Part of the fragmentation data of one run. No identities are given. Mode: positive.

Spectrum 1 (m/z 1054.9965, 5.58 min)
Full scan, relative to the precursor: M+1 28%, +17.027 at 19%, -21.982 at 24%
269.0110;0.25 726.9685;0.15 808.9633;0.33 867.0087;0.23 890.9745;1.00 931.9925;0.31 972.9908;0.96 973.4906;0.22 1013.9943;0.26 1054.9948;0.32

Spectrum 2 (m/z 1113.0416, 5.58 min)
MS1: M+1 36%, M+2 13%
269.0041;0.08 433.0149;0.07 515.0223;0.07 702.9981;0.09 785.0161;0.35 867.0211;0.65 949.0253;1.00 972.9952;0.10 1031.0350;0.49 1113.0411;0.13

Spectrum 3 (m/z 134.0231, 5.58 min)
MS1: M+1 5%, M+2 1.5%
40.0151;0.43 41.0530;0.43 41.9930;0.43 43.0708;0.43 45.9222;0.43 47.0037;0.43 49.0410;0.43 55.0091;0.43 55.9344;0.43 130.9806;1.00

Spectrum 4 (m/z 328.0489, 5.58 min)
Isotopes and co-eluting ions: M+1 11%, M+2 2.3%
62.9838;0.09 120.0068;0.38 164.0347;1.00

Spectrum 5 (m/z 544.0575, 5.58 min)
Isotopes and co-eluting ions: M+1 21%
104.9970;0.03 128.9554;0.07 134.0251;0.88 164.0383;0.02 187.0017;0.06 216.0302;0.14 269.0110;0.09 298.0347;1.00 316.9365;0.03 317.9431;0.02

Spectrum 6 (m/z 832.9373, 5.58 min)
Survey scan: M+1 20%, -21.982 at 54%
134.0267;0.07 269.0088;0.06 298.0347;0.22 422.9092;0.07 504.9048;0.16 586.9106;0.84 627.9319;0.07 668.9203;1.00 709.9197;0.09 750.9364;0.47

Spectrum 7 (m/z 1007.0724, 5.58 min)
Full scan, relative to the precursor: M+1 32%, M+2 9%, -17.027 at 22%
269.0088;0.06 351.0146;0.03 433.0237;0.14 515.0287;0.84 597.0386;0.25 679.0449;1.00 761.0565;0.38 843.0635;0.61 925.0635;0.09 1007.0696;0.03

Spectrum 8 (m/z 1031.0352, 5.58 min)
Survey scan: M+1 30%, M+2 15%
269.0110;0.10 515.0287;0.11 538.9919;0.09 621.0063;0.10 679.0413;0.11 703.0018;0.33 785.0121;0.71 867.0211;1.00 949.0339;0.40 1031.0396;0.08

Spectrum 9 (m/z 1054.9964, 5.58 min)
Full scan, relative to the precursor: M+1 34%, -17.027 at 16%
726.9724;0.16 785.0043;0.19 808.9753;0.41 867.0211;0.24 890.9871;0.83 931.9839;0.23 932.4817;0.14 972.9908;1.00 1013.9943;0.12 1054.9901;0.24

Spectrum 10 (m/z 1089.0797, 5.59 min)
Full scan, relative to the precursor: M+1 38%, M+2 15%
433.0178;0.15 515.0255;0.35 597.0421;0.31 679.0413;0.41 761.0565;0.85 843.0635;1.00 890.9703;0.09 925.0593;0.63 972.9952;0.10 1007.0741;0.19

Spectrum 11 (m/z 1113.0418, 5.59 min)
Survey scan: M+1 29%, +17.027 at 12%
269.0088;0.08 515.0319;0.10 703.0018;0.10 761.0526;0.09 785.0161;0.29 843.0594;0.08 867.0211;0.50 949.0296;1.00 1031.0350;0.61 1113.0365;0.13

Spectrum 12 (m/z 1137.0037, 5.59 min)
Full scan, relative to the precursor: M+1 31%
808.9792;0.20 890.9871;0.39 949.0253;0.19 972.9908;0.80 1013.9897;0.18 1054.9993;1.00 1055.5015;0.15 1095.9841;0.17 1096.4960;0.15 1137.0057;0.41

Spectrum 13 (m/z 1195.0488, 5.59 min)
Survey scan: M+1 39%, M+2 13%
433.0207;0.07 515.0287;0.09 785.0161;0.09 867.0128;0.28 949.0296;0.39 972.9777;0.10 1031.0305;1.00 1054.9948;0.09 1113.0458;0.34 1195.0444;0.08

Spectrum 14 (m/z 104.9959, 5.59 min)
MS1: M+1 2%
40.9828;0.86 43.9366;0.86 46.0614;0.86 46.9931;0.86 47.9615;0.86 50.0052;0.86 52.9462;0.86 53.0475;0.86 54.0563;0.86 55.0539;1.00

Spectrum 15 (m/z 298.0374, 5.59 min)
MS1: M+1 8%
134.0217;1.00

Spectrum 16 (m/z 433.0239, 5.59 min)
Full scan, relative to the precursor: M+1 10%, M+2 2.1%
104.9955;1.00 187.0016;0.90 269.0085;0.04

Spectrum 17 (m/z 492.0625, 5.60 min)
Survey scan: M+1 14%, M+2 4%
120.0036;0.02 128.9553;0.04 164.0363;1.00 234.9257;0.02 246.0420;0.07 316.9338;0.02 328.0480;0.04

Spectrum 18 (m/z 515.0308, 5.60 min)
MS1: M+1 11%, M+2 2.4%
104.9955;0.17 187.0016;0.69 269.0085;1.00

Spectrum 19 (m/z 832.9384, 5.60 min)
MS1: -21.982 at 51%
104.9955;0.21 187.0016;0.86 269.0108;1.00 504.9107;0.05 586.9136;0.16 668.9199;0.28 709.9304;0.07 750.9320;0.20

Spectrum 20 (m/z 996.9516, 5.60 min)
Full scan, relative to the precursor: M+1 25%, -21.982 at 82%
269.0178;0.07 504.9107;0.07 586.9170;0.15 668.9235;0.46 750.9166;0.43 832.9370;0.93 873.9324;0.31 914.9348;1.00 955.9512;0.18 996.9394;0.30

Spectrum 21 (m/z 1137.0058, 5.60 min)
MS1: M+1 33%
808.9747;0.17 890.9864;0.39 972.9813;0.97 1013.9980;0.27 1014.4858;0.10 1054.9894;1.00 1055.4869;0.13 1096.0065;0.25 1096.4858;0.12 1137.0002;0.37

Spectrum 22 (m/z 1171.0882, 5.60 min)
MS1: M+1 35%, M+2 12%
515.0187;0.12 679.0370;0.20 761.0443;0.15 843.0547;1.00 925.0629;0.29 972.9944;0.14 1007.0644;0.66 1054.9894;0.12 1089.0990;0.09 1171.0872;0.10

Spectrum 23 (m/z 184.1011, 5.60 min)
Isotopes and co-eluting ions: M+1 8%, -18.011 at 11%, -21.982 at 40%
45.0625;0.43 47.0423;0.43 51.0572;0.43 56.0521;0.43 58.0669;0.43 59.0769;0.43 66.9192;0.43 70.0075;0.43 102.0954;1.00 125.0310;0.50

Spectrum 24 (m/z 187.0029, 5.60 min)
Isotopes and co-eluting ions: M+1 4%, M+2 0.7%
104.9941;1.00

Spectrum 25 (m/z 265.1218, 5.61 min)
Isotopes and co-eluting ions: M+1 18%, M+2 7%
42.0340;0.02 81.0461;0.08 122.0755;1.00 144.0523;0.17

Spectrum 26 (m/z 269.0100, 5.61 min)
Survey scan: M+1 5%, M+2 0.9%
104.9955;1.00

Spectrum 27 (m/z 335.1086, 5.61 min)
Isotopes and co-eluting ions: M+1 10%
104.9955;1.00 203.0565;0.03 335.1084;0.22

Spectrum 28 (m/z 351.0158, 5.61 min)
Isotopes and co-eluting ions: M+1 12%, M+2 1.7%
104.9955;1.00 187.0016;0.11

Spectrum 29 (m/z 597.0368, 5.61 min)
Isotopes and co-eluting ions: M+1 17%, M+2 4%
104.9955;0.03 187.0016;0.17 269.0108;1.00 351.0170;0.03 433.0262;0.04

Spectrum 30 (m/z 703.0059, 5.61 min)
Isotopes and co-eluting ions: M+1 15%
128.9569;0.13 187.0016;0.04 269.0062;0.04 292.9733;1.00 374.9808;0.42 456.9843;0.32 538.9882;0.14

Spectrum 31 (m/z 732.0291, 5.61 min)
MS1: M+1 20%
187.0016;0.30 269.0085;0.48 292.9684;1.00 322.0002;0.36 374.9863;0.54 404.0040;0.38 456.9904;0.57 486.0079;0.36 538.9882;0.25 568.0222;0.32

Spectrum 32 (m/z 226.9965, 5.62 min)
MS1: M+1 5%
62.9839;1.00

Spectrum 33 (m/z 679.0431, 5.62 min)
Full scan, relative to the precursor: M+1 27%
128.9587;0.02 186.9980;0.05 269.0090;1.00 351.0149;0.15 433.0211;0.62 515.0291;0.11

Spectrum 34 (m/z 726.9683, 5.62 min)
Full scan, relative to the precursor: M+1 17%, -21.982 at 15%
128.9619;0.08 186.9999;0.10 269.0090;0.48 292.9713;0.05 316.9343;0.33 398.9389;0.64 433.0181;0.25 480.9501;1.00 562.9534;0.62 644.9537;0.21

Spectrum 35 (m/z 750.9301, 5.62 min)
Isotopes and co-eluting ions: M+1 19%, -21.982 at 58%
128.9587;0.27 316.9343;0.08 398.9417;0.09 422.9037;0.20 480.9532;0.14 504.9084;0.75 562.9700;0.22 586.9145;1.00 627.9113;0.08 668.9173;0.35

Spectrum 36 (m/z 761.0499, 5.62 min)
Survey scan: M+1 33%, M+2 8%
104.9957;0.03 128.9587;0.04 187.0038;0.07 269.0113;0.85 351.0176;0.17 433.0240;1.00 504.9084;0.03 515.0323;0.73 586.9281;0.06 597.0322;0.08

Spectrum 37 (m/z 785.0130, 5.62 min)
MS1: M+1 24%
128.9587;0.07 269.0090;0.08 292.9689;0.34 374.9787;0.35 433.0298;0.10 456.9851;0.79 515.0291;0.04 538.9988;1.00 620.9999;0.57 702.9987;0.14

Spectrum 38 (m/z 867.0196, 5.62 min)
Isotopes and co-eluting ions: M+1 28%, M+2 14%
128.9587;0.03 269.0044;0.04 292.9713;0.17 374.9787;0.23 456.9851;0.41 538.9988;0.74 620.9999;1.00 703.0098;0.61 785.0128;0.30

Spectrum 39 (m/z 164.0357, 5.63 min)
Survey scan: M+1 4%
60.0793;0.02 61.0867;0.02 62.9828;1.00 120.0084;0.02

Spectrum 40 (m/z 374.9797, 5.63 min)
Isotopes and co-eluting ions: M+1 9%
128.9571;1.00

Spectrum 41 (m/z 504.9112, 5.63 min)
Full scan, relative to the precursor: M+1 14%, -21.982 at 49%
128.9587;0.41 129.9613;0.04 234.9239;0.08 250.9605;0.06 292.9810;0.04 300.9851;0.04 316.9468;0.08 340.9017;1.00 364.0138;0.04 422.8951;0.34

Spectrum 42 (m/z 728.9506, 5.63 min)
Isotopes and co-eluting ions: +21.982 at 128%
128.9571;0.26 316.9343;0.17 356.9297;0.17 398.9333;0.20 422.9095;0.20 438.9339;0.62 504.9052;1.00 520.9271;0.35 586.9213;0.72 602.9428;0.18

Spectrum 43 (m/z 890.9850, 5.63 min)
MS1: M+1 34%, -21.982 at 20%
398.9473;0.14 480.9501;0.18 562.9534;0.50 626.7989;0.09 644.9573;0.83 706.9203;0.09 708.8947;0.14 724.9319;0.14 726.9653;1.00 808.9759;0.44

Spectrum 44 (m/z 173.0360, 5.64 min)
58.0669;1.00 59.0747;0.40 68.9439;0.20 70.0663;0.20 83.0497;0.20 112.0259;0.80 113.0337;0.40 126.0418;0.20 144.0540;0.20 173.0338;0.40

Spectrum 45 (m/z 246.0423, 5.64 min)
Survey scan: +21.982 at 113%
62.9838;0.62 120.0051;1.00 164.0345;0.66

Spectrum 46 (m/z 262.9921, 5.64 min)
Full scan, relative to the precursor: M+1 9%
45.9041;0.08 62.9827;0.17 104.9940;1.00 112.9680;0.17 120.0051;0.41 162.9778;0.08 164.0345;0.41 166.0874;0.25 198.8429;0.08 203.0123;0.08

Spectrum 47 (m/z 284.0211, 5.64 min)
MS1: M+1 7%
120.0067;1.00

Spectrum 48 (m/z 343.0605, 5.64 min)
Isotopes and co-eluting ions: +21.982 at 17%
62.9827;0.13 120.0067;0.45 128.9553;0.03 164.0363;1.00

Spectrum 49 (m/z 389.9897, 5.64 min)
120.0036;0.02 128.9569;1.00 164.0381;0.02

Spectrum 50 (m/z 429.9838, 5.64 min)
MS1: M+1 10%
79.0456;0.02 80.9335;0.02 128.9553;1.00 164.0345;0.06 182.8829;0.04 234.9256;0.04 265.9745;0.15 274.9160;0.04 293.1223;0.04 323.9398;0.04

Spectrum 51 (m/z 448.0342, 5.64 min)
98.9855;0.02 104.9969;0.02 120.0051;1.00 128.9585;0.03 164.0417;0.02 187.0034;0.02 202.0084;0.10 268.9070;0.02 284.0197;0.05 430.1736;0.02

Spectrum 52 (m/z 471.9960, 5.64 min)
84.9612;0.03 120.0098;0.06 128.9569;1.00 234.9213;0.03 292.9756;0.06 307.9784;0.16 321.0098;0.03 331.9463;0.03 353.0974;0.03

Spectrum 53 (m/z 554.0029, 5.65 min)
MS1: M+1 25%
128.9569;1.00 274.9207;0.10 283.0329;0.08 292.9708;0.22 307.9858;0.82 331.9438;0.17 332.9559;0.10 385.9509;0.30 389.9785;0.10 429.9638;0.08

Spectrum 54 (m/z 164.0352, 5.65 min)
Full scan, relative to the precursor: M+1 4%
43.0192;0.03 58.0680;0.03 60.0824;0.04 62.9838;1.00 87.0372;0.03 113.0292;0.03 120.0098;0.03

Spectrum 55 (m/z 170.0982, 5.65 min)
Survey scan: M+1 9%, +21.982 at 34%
56.0500;0.10 68.0494;0.08 81.0473;0.13 82.0664;0.03 83.0612;0.46 95.0639;0.06 96.0710;0.23 97.0792;0.13 109.0810;0.13 124.0898;1.00

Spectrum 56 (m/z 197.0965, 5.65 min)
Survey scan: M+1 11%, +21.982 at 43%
56.0500;0.15 81.0498;0.15 83.0638;0.35 93.0454;0.10 96.0723;0.20 97.0805;0.15 109.0810;0.20 122.0739;0.10 124.0914;1.00 152.0770;0.15

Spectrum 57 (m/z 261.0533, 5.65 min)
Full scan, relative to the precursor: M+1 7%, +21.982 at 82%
62.9838;0.45 84.0504;0.04 86.0984;0.08 108.1086;0.02 120.0051;1.00 141.9984;0.02 159.9847;0.02 164.0363;1.00 166.8998;0.02 173.9927;0.02

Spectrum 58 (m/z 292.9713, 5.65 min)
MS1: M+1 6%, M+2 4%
128.9569;1.00

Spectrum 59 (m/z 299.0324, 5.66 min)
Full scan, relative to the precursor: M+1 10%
81.0448;0.03 120.0067;1.00 122.0754;0.02 123.0837;0.02 128.9569;0.29 130.9611;0.03 183.0749;0.02 194.1152;0.02 249.1400;0.02

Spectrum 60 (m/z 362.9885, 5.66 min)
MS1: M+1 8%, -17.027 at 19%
56.0247;0.04 60.0617;0.02 62.9827;0.02 120.0082;0.08 121.0079;0.02 123.8927;0.02 128.9569;1.00 183.0502;0.02 201.1604;0.02 265.9722;0.04

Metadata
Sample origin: Homo sapiens
Mass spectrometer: ABI Sciex 6600 TripleTOF
Sample: genotype: YEATS4 knockdown; strain: MCF-7; material: breast cancer cells; sample source: MCF-7 cell; chromatography: Reversed phase; ACQUITY UPLC BEH Amide (100 x 2.1mm,1.7um)
Project: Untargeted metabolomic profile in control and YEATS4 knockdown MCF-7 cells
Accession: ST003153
